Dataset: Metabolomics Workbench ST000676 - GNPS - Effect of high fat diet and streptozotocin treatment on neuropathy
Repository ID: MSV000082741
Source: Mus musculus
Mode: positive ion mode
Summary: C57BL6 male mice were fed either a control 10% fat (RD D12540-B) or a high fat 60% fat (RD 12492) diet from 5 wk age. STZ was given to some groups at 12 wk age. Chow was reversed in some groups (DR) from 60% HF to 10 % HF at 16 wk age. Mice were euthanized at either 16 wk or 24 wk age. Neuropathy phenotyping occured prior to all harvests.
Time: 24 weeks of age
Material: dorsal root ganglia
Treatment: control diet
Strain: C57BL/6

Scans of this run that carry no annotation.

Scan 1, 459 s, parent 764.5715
large (10-100%): 102.1285; 663.4489; 764.5750
small (0-10%): 101.1076; 184.0724; 439.2076; 495.2642; 551.3238; 607.3886; 762.1632

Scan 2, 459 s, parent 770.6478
large (10-100%): 264.2684; 572.5751; 590.5871; 752.6372; 770.6399
small (0-10%): 184.0726; 250.2524; 574.5898; 608.5961; 629.5604; 711.5283

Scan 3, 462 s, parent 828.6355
large (10-100%): 630.6074; 648.6188; 810.6715
small (0-10%): 264.2682; 265.2710; 618.6093; 628.6032; 629.6053; 632.6243; 646.6141; 647.6148; 666.6339; 768.5198; 809.6770

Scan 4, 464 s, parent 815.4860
large (10-100%): 184.0733; 185.0764; 186.0779; 797.6796
small (0-10%): 125.0000; 813.0796

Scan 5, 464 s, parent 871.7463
large (10-100%): 184.0730; 813.6822

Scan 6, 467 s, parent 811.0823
large (10-100%): 184.0727; 264.2689; 265.2697; 612.6122; 627.5839; 629.6126; 630.6167; 631.6187; 648.6266; 649.6308; 751.5784; 792.6689; 793.6774
small (0-10%): 626.5828

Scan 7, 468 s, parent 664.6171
large (10-100%): 439.2014; 440.2054; 495.2643; 496.2681; 551.3265; 552.3305; 607.3904; 608.3946; 646.6111
small (0-10%): 264.2697; 383.1397; 384.1433; 628.6038; 664.6241

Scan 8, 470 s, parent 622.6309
large (10-100%): 264.2687; 586.5893; 604.6037
small (0-10%): 252.2688; 282.2798; 574.5912

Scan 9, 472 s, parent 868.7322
large (10-100%): 630.6168; 792.6700; 810.6795; 868.7313
small (0-10%): 59.0638; 264.2686; 612.6061; 648.6273; 865.9563

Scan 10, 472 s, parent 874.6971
large (10-100%): 184.0736; 689.6428; 816.6497

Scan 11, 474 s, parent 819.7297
large (10-100%): 184.0740; 185.0758; 186.0780; 622.6068; 640.6204; 802.6724
small (0-10%): 187.0793; 634.5803; 761.5814; 815.6942

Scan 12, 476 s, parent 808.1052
large (10-100%): 184.0713; 262.2553; 390.2766; 419.3490; 542.3737; 628.6015; 646.6115; 667.6022; 790.6656
small (0-10%): 616.5930; 624.6129; 630.6219; 748.6199; 806.0945

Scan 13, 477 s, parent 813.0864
large (10-100%): 184.0732; 264.2665; 632.6230; 794.6771; 795.6752
small (0-10%): 262.2549; 263.2572; 265.2719; 613.6104; 614.6100; 630.6133; 631.6215; 650.6397; 753.5986

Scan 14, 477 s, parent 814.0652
large (10-100%): 184.0736; 264.2687; 616.6030; 634.6134; 795.6722; 796.6658
small (0-10%): 125.0000; 252.2689; 604.6028; 618.6182; 633.6343; 652.6224

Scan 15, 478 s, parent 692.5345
large (10-100%): 577.5165; 674.6423; 692.5299
small (0-10%): 301.1416; 376.2896; 413.2648; 414.2567; 414.2744

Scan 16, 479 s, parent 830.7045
large (10-100%): 649.6346; 650.6353; 651.6421; 667.6375; 668.6448; 813.6959; 830.6979
small (0-10%): 184.0726; 185.0761; 632.6301; 633.6382; 648.6293; 666.6425; 812.6888

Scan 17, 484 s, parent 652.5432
large (10-100%): 264.2693; 616.6078; 634.6326; 652.5428
small (0-10%): 284.2951; 285.2975; 355.2858; 379.2892; 381.2995; 547.4698; 616.5805; 617.5062; 633.6375; 633.6727

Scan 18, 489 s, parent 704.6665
large (10-100%): 59.0629; 704.6647
small (0-10%): 60.0630; 184.0709; 185.0790; 313.2649; 313.2853; 392.2821; 419.2502; 606.5605; 628.6030; 646.6094; 669.4660; 702.4094

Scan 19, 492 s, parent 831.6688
large (10-100%): 184.0724; 633.6249; 651.6381; 813.6892; 831.6741
small (0-10%): 264.2670; 265.2704; 631.6180; 632.6227; 649.6268; 650.6317; 669.6482; 811.6860; 812.6909

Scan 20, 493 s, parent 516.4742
large (10-100%): 338.3781; 516.4792

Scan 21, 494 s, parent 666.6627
large (10-100%): 264.2692; 618.6181; 630.6184; 648.6271
small (0-10%): 252.2688; 282.2791; 342.3078; 364.2925; 384.3842; 631.5567; 649.5675

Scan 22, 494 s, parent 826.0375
large (10-100%): 262.2536; 627.6270; 645.6384; 807.6836
small (0-10%): 263.2532; 264.2698; 615.6223; 630.6088; 644.6245; 646.6743; 663.6548; 664.6668; 766.6047; 810.6953

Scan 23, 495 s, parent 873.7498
large (10-100%): 184.0734; 815.6978; 873.7474
small (0-10%): 688.6287

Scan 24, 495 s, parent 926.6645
large (10-100%): 448.3460; 508.3695; 866.6444; 868.6769; 926.6541
small (0-10%): 184.0725; 184.0849; 536.6064; 568.3890; 628.4116

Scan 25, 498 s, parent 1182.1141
large (10-100%): 354.4087; 632.6299; 794.6866; 812.6949; 828.6812
small (0-10%): 370.4071; 424.4876; 614.6257; 810.6716

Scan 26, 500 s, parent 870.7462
large (10-100%): 184.0732; 264.2684; 614.6223; 632.6333; 794.6854; 812.6958; 867.9185
small (0-10%): 59.0637; 125.0002; 606.4493; 650.6412

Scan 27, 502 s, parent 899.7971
large (10-100%): 632.6304; 794.6791; 812.6924; 899.7912
small (0-10%): 88.1130; 184.0731; 264.2702; 508.5524; 509.5561; 614.6301; 650.6418; 780.6265; 839.6863; 841.7156

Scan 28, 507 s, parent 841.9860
large (10-100%): 184.0729; 661.6650; 678.6754; 679.6763; 782.6249; 823.7070; 824.6946
small (0-10%): 264.2689; 644.6282; 658.6355; 660.6630; 662.6458

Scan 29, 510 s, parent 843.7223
large (10-100%): 184.0732; 825.6976; 843.7257
small (0-10%): 264.2667; 645.6329; 663.6450; 808.7037; 826.7208; 841.0270

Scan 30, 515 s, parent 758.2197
large (10-100%): 281.0501; 503.1052; 758.2174
small (0-10%): 184.0724; 207.0324; 221.0836; 326.9695; 339.2856; 341.0257; 355.0698; 367.3190; 415.0420; 429.0894; 617.5721

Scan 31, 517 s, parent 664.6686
large (10-100%): 264.2681; 440.2051; 495.2638; 496.2660; 551.3298; 552.3304; 607.3900; 608.3900; 646.6495; 664.6685
small (0-10%): 439.2040; 549.4782; 628.6363; 629.5452

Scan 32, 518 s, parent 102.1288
large (10-100%): 60.0478; 60.0844; 102.1286
small (0-10%): 57.0740; 58.0681; 72.0836; 74.0984; 84.0828

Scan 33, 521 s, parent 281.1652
large (10-100%): 149.0235; 150.0273; 151.0285; 207.0894; 281.1645
small (0-10%): 121.0281; 122.0334; 205.0845; 206.0925

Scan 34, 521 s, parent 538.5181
large (10-100%): 426.3938; 538.5176
small (0-10%): 146.0827; 285.3066; 338.3735; 380.3937; 408.3787; 492.5574; 520.5011; 521.5399; 536.7783

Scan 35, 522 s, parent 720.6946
large (10-100%): 579.5282; 605.5443; 720.6953
small (0-10%): 59.0627; 184.0717; 340.2948; 421.3341; 601.5046; 633.6466; 685.5934; 685.6724; 703.4850; 703.5478; 703.6179

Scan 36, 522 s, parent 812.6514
large (10-100%): 264.2686; 421.3673; 423.3832; 632.6321; 794.6862; 812.6600
small (0-10%): 339.2923; 390.2751; 392.2933; 474.3679; 614.6214; 627.5328; 650.6439; 671.6328

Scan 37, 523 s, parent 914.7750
large (10-100%): 854.5942; 856.7062; 914.7708
small (0-10%): 184.0729; 354.4030; 524.5785; 676.6712; 731.6039; 773.6848; 773.7174; 827.5723; 838.6819; 838.7074; 880.6715

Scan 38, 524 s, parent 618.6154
large (10-100%): 264.2689; 600.5968; 618.6133
small (0-10%): 250.2499; 252.2669; 282.2825; 340.3936; 354.3643; 455.3501; 560.5822; 588.5977; 588.6406; 600.6240; 616.6570

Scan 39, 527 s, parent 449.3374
large (10-100%): 59.0635; 321.2122; 449.3423
small (0-10%): 59.0906; 414.3564

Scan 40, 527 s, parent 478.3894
large (10-100%): 88.1134; 478.3849
small (0-10%): 306.2416; 321.2175; 448.3392

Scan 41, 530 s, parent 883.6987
large (10-100%): 184.0736; 835.6150; 872.7110; 883.6994
small (0-10%): 689.6420; 711.6292; 873.7094

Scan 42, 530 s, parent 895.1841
large (10-100%): 146.9822; 689.6428; 711.6268; 712.6277; 835.6217; 836.6168; 895.1947
small (0-10%): 467.2498; 690.6400

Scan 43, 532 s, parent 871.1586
large (10-100%): 184.0728; 689.6428; 690.6462; 871.1590
small (0-10%): 185.0784; 504.3525; 543.3218; 683.3156; 686.6046; 765.6937; 846.7033; 847.6849; 849.6390; 868.6713

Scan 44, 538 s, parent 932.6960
large (10-100%): 873.7088; 874.7153
small (0-10%): 184.0724; 894.6891

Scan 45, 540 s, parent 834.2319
large (10-100%): 834.2377
small (0-10%): 184.0718; 221.0848; 341.0064; 355.0695; 356.0700; 357.0677; 429.0955; 504.0942; 505.0971; 691.6524; 692.6414; 747.4621; 747.5020

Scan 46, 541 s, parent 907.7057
large (10-100%): 711.6268; 835.6328; 894.6948; 895.6991
small (0-10%): 184.0728; 689.6539; 835.5979; 849.7007; 861.6187; 861.6628; 889.6163; 889.6584

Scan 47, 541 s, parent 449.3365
large (10-100%): 59.0630; 449.3367

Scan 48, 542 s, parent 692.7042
large (10-100%): 413.2675; 414.2678; 577.5187; 692.7012
small (0-10%): 59.0630; 301.1432; 302.1463; 634.6445; 657.6393; 674.6788; 675.5223; 675.6602

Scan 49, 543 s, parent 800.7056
large (10-100%): 102.1286; 184.0726; 264.2667; 522.5611; 522.5975; 590.5801; 602.5834; 620.6006; 638.6483; 659.5973; 685.6047; 740.4709; 782.6400; 782.6682

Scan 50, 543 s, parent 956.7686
large (10-100%): 873.7115; 898.7249; 956.7739
small (0-10%): 184.0714; 896.6929

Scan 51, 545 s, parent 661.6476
large (10-100%): 626.6129
small (0-10%): 301.1411; 346.3347; 360.3449; 563.5430; 643.5975; 643.6417; 643.6799; 644.6057

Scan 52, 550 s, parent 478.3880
large (10-100%): 88.1133; 478.3871

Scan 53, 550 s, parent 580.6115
large (10-100%): 301.1398; 302.1439; 548.5743; 580.6198
small (0-10%): 59.0637; 517.4530; 562.5930; 563.5779

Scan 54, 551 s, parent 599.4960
large (10-100%): 599.5029
small (0-10%): 81.0718; 133.1039; 140.1411; 263.2404; 313.2759; 564.5301

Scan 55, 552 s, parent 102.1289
large (10-100%): 60.0477; 60.0839; 102.1284
small (0-10%): 57.0740; 58.0681; 74.0985

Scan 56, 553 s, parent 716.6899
large (10-100%): 59.0636; 716.6915
small (0-10%): 326.3760; 339.2844; 575.5076; 601.5134; 601.5329; 680.6241; 681.6185; 699.5972; 714.3619

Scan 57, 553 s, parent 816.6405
large (10-100%): 184.0731; 337.2411; 696.5849; 756.6033
small (0-10%): 185.0745; 426.4702; 631.5620; 675.6349; 757.5785; 757.6113; 798.6749

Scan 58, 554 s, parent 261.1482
large (10-100%): 54.9912; 98.9753; 99.9811; 102.1315; 140.0037; 141.0008; 142.0339; 158.9979; 160.0351; 183.1051; 184.1000; 200.0243; 244.0800; 261.1461

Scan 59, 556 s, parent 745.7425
large (10-100%): 355.4146; 466.5331; 467.5387; 604.5348; 745.7426
small (0-10%): 88.1134; 184.0722; 354.4084; 603.5354; 630.5429; 658.6253; 680.6185; 685.6494; 727.5923

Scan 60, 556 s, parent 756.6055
large (10-100%): 337.2410; 696.5884; 756.6077
small (0-10%): 264.2663; 397.3000; 416.3261; 478.5351; 478.5573; 551.4943; 573.4910; 636.5289; 697.4920; 738.6239; 739.6212
